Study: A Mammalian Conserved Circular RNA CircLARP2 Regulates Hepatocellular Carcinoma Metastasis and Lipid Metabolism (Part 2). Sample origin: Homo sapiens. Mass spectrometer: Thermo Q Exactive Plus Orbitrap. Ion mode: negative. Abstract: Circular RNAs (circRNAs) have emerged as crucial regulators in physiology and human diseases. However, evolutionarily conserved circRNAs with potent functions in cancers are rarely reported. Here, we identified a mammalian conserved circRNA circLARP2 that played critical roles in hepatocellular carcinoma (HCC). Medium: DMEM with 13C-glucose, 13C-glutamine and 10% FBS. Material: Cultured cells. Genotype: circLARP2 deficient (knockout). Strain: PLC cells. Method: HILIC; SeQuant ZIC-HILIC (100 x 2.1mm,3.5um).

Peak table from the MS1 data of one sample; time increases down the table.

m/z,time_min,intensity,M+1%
298.887,7.88,1.5e5,-
308.916,7.88,5.4e5,-
537.900,7.88,1.6e5,-
129.976,7.89,3.8e5,-
469.913,7.89,1.7e5,-
580.866,7.89,2.7e5,-
324.877,7.90,2.4e5,21
118.927,7.91,1.7e5,-
784.829,7.91,1.6e5,-
102.957,7.91,7.6e5,-
606.856,7.91,6.7e5,-
240.929,7.91,5.2e5,-
362.938,7.91,5.0e5,-
674.843,7.91,4.3e5,-
313.909,7.91,2.4e5,-
403.895,7.91,2.3e5,-
266.919,7.92,8.8e5,-
385.939,7.92,5.4e5,-
430.925,7.92,4.5e5,-
199.931,7.92,3.1e5,-
294.950,7.92,3.0e5,-
333.938,7.92,2.4e5,-
296.890,7.92,2.1e5,-
918.807,7.92,1.9e5,-
282.883,7.92,1.7e5,-
426.923,7.92,1.4e5,-
646.857,7.93,5.9e5,-
129.975,7.93,3.3e5,-
605.888,7.93,1.4e5,-
102.957,7.95,7.1e5,-
401.925,7.95,1.9e5,-
397.894,7.96,1.6e5,-
599.426,7.97,4.9e5,33
714.844,7.97,4.6e5,-
593.406,7.97,3.5e5,32
850.819,7.97,2.5e5,-
810.819,7.97,2.3e5,-
230.869,7.97,1.7e5,-
996.823,7.97,1.6e5,-
664.815,7.97,1.6e5,-
928.836,7.98,3.7e5,20
590.902,7.98,1.9e5,-
118.927,7.98,1.4e5,-
444.891,7.99,3.4e5,-
522.914,7.99,2.0e5,-
716.841,7.99,1.6e5,-
860.848,7.99,5.3e5,-
607.858,7.99,1.4e5,-
181.976,8.01,1.9e5,-
102.957,8.01,8.2e5,-
397.332,8.02,1.4e5,-
265.951,8.05,2.1e5,-
742.831,8.06,2.8e5,-
717.519,8.06,1.7e5,52
657.889,8.06,2.8e5,-
136.894,8.06,1.4e5,-
129.976,8.07,3.5e5,-
102.957,8.11,7.5e5,-
702.876,8.11,1.6e5,-
118.927,8.13,1.5e5,-
454.927,8.15,2.2e5,-
690.451,8.15,1.7e5,64
446.376,8.15,1.4e5,-
364.877,8.15,1.3e5,-
311.295,8.17,6.5e5,20
341.324,8.17,2.7e5,-
405.298,8.17,2.4e5,37
473.286,8.17,1.9e5,38
447.270,8.17,1.5e5,-
541.274,8.17,1.5e5,-
609.261,8.17,1.5e5,27
583.245,8.17,1.4e5,32
379.283,8.18,1.8e5,-
651.233,8.18,1.4e5,-
102.957,8.20,8.0e5,-
492.915,8.21,1.7e5,-
356.940,8.21,1.5e5,-
117.919,8.23,4.3e5,-
104.954,8.23,3.2e5,-
120.066,8.23,2.0e5,-
928.836,8.23,2.7e5,25
850.819,8.23,2.4e5,-
792.861,8.24,9.1e5,14
102.957,8.24,7.1e5,-
860.848,8.24,4.9e5,-
102.938,8.24,3.6e5,-
132.942,8.24,3.4e5,-
782.832,8.24,2.9e5,17
566.900,8.24,2.6e5,-
386.940,8.24,2.3e5,-
736.829,8.24,2.0e5,-
424.928,8.24,1.7e5,-
804.817,8.24,1.6e5,-
702.875,8.24,1.6e5,-
658.890,8.24,1.3e5,-
363.327,8.25,1.7e5,40
996.823,8.27,1.5e5,-
121.029,8.27,3.2e5,-
763.561,8.28,1.9e5,54
223.798,8.29,1.5e5,-
